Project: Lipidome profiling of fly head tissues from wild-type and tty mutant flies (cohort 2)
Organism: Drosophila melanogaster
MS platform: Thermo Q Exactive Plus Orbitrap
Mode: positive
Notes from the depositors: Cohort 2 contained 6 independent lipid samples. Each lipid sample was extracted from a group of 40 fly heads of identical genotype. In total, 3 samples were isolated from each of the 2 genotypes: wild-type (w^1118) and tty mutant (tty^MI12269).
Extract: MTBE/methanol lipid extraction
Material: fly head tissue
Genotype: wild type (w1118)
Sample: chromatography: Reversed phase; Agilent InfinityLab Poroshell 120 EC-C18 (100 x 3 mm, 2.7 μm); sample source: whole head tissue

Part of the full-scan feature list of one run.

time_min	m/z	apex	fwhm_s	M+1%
6.28	338.967	1.3e6	49	-
6.58	768.536	1.5e7	9	49
6.58	773.492	9.3e6	9	46
6.58	465.370	3.0e6	16	8
6.58	751.510	2.9e6	9	48
6.60	393.285	1.6e8	13	23
6.60	376.258	3.7e7	13	24
6.60	421.316	2.6e6	15	26
6.60	838.615	1.3e6	10	58
6.61	463.363	7.6e7	16	28
6.61	477.379	7.1e7	16	30
6.61	398.240	2.0e7	15	20
6.61	449.348	3.0e6	15	-
6.66	414.214	1.3e6	16	-
7.35	337.104	3.0e6	57	20
7.40	458.181	1.4e6	12	-
7.45	304.300	1.6e6	12	23
7.52	590.206	1.8e6	24	34
7.68	409.175	1.5e6	12	-
7.68	387.193	1.2e6	12	19
7.80	719.465	1.2e6	15	72
7.81	616.176	1.4e6	15	40
7.83	697.452	1.2e6	14	70
7.85	675.439	1.3e6	14	68
7.86	653.426	1.2e6	13	28
7.92	316.320	1.2e6	34	21
7.99	313.321	6.6e6	13	20
7.99	300.309	1.5e6	12	-
8.05	452.869	2.3e6	22	-
8.05	454.867	1.7e6	22	11
8.09	430.888	1.3e6	22	-
8.13	595.287	2.5e6	17	-
8.13	332.330	1.8e6	12	25
8.13	466.292	1.3e6	16	24
8.13	617.269	1.2e6	17	31
8.13	343.153	6.6e6	20	-
8.13	360.180	4.1e6	20	-
8.13	366.139	2.5e6	20	10
8.16	444.274	1.9e6	18	28
8.17	520.266	2.1e7	17	27
8.17	365.135	1.1e7	20	-
8.17	430.258	5.1e6	18	28
8.17	542.248	3.6e6	17	26
8.17	577.276	2.0e6	17	-
8.17	344.157	1.5e6	19	-
8.20	553.276	1.7e6	17	29
8.20	571.287	1.6e6	17	29
8.26	496.266	2.7e6	18	24
8.33	620.436	1.4e6	13	40
8.34	308.279	1.2e6	20	-
8.38	576.410	1.6e6	11	36
8.38	313.234	1.4e6	16	17
8.38	511.224	2.9e6	11	32
8.39	533.205	3.9e6	11	30
8.39	549.179	1.4e6	11	32
8.45	619.284	3.7e6	16	32
8.45	598.306	3.1e6	16	18
8.45	532.383	1.7e6	11	29
8.45	614.329	1.7e6	15	40
8.45	361.221	6.8e7	15	21
8.45	383.203	6.5e7	16	20
8.45	378.248	4.3e7	15	20
8.45	448.326	2.5e7	16	-
8.45	579.292	7.9e6	15	-
8.45	399.177	4.2e6	15	18
8.45	399.250	3.4e6	13	20
8.45	463.345	2.6e6	15	-
8.45	398.326	2.0e6	15	-
8.45	434.310	1.9e6	15	25
8.45	337.273	1.7e6	18	23
8.45	486.355	1.2e6	13	26
8.46	465.206	2.3e6	15	-
8.46	405.185	1.4e6	16	-
8.49	522.282	3.6e7	17	27
8.49	743.417	1.3e7	11	44
8.49	462.342	9.6e6	16	-
8.49	597.302	9.0e6	16	-
8.49	449.329	6.6e6	16	-
8.49	406.279	3.1e6	15	-
8.50	544.264	5.8e6	16	26
8.50	580.295	2.4e6	16	-
8.52	488.357	1.2e6	12	-
8.57	469.311	3.5e6	12	-
8.57	301.140	2.8e6	20	-
8.60	468.308	1.5e7	12	-
8.60	509.287	2.6e6	14	31
8.61	730.530	1.6e6	11	36
8.64	490.290	6.2e6	15	24
8.68	426.261	1.3e7	12	21
8.68	573.303	2.1e6	15	28
8.68	686.503	1.8e6	13	-
8.68	448.243	1.5e6	11	23
8.69	518.323	2.3e7	13	-
8.71	519.327	6.5e6	13	17
8.71	555.292	2.2e6	15	-
8.73	540.305	1.2e7	15	31
8.73	313.177	1.3e6	8	15
8.74	498.281	2.4e6	16	-
8.74	642.477	2.3e6	14	-
8.75	424.341	5.3e6	12	-
8.78	476.276	1.0e8	12	25
8.78	498.258	1.1e7	12	26
8.78	425.345	1.4e6	12	-
8.78	951.545	1.3e6	7	53
8.78	438.342	1.2e6	11	28
8.82	494.323	1.1e8	13	27
8.83	516.305	6.2e7	14	27
8.83	532.279	3.7e6	14	-
8.84	598.451	2.3e6	13	35
8.84	485.286	1.4e6	14	-
8.84	621.300	1.3e6	15	-
8.88	399.271	1.3e6	12	27
8.91	452.276	1.2e8	12	24
8.91	474.258	1.4e7	12	24
8.91	599.318	3.9e6	15	31
8.91	581.307	3.7e6	16	-
8.91	903.545	1.9e6	9	51
8.91	927.545	1.6e6	7	57
8.95	526.303	1.2e6	14	-
8.96	403.232	1.3e7	11	23
8.98	524.297	2.4e7	16	28
8.98	425.214	8.5e6	11	22
8.98	400.341	5.8e6	10	-
8.98	490.337	3.6e6	10	30
8.98	546.279	3.3e6	15	-
8.98	554.425	2.4e6	13	27
8.98	435.250	1.8e6	31	-
8.98	504.352	1.5e6	10	31
8.98	355.245	1.3e6	10	25
8.98	329.159	1.3e6	12	20
8.99	482.323	6.7e6	10	25
9.02	401.345	1.5e6	12	12
9.02	504.305	4.4e6	9	25
9.03	323.219	5.9e6	12	19
9.04	929.561	1.8e6	7	-
9.04	511.302	1.3e6	13	-
9.05	510.399	2.0e6	11	-
9.08	440.276	2.5e6	11	25
9.08	337.273	2.4e6	17	23
9.10	1039.671	1.8e6	13	-
9.11	309.203	6.9e6	13	-
9.11	1062.655	3.5e6	8	-
9.11	318.263	1.5e6	12	-
9.12	304.248	1.1e7	14	18
9.12	624.323	2.7e6	8	29
9.13	801.986	1.2e6	6	68
9.14	520.339	2.5e8	14	30
9.14	1061.652	5.6e6	7	-
9.14	301.237	4.1e6	13	19
9.14	310.206	1.2e6	12	8
9.15	542.321	1.2e8	16	29
9.15	311.218	1.7e6	22	20
9.15	523.347	1.5e6	14	-
9.16	558.294	6.9e6	17	30
9.16	504.323	1.9e6	24	33
9.17	466.373	1.3e6	13	-
9.21	997.624	2.9e6	8	46
9.22	978.562	1.7e6	11	-
9.25	478.292	3.8e8	13	26
9.25	955.576	1.8e7	9	50
9.25	426.357	1.1e7	12	30
9.25	1019.605	6.5e6	10	51
9.25	508.339	4.8e6	13	-
9.26	312.362	1.3e6	12	-
9.27	500.274	3.9e7	14	26
9.27	977.558	2.8e6	11	-
9.28	460.281	1.4e6	11	-
9.28	509.342	1.3e6	14	-
9.31	530.320	2.5e6	13	-
9.31	522.256	2.3e6	18	28
9.31	516.248	1.8e6	12	-
9.32	466.292	5.9e6	11	23
9.35	437.265	1.2e6	30	29
9.38	995.605	2.9e6	7	66
9.40	1013.652	2.4e6	9	61
9.40	973.624	1.4e6	6	50
9.43	534.295	4.9e6	14	28
9.44	496.339	1.5e8	13	27
9.44	518.321	8.0e7	15	26
9.44	600.324	1.5e6	13	-
9.48	526.313	4.6e6	18	-
9.50	931.577	1.9e6	6	47
9.51	527.316	1.3e6	17	-
9.53	454.292	1.7e8	12	24
9.53	907.577	4.7e6	8	47
9.53	971.606	2.6e6	6	55
9.53	498.256	1.2e6	13	-
9.54	476.274	2.0e7	12	23
9.54	436.282	1.5e6	13	27
9.57	339.289	1.5e6	20	25
9.61	529.398	5.2e6	13	28
9.61	551.380	2.7e6	16	30
9.61	997.621	2.0e6	9	52
9.61	1039.668	1.2e6	6	63
9.66	626.339	1.4e6	12	-
9.66	544.336	7.5e7	16	30
9.66	325.234	1.4e7	13	19
9.66	303.252	8.0e6	11	20
9.66	561.314	1.4e6	15	-
9.66	341.208	1.4e6	13	20
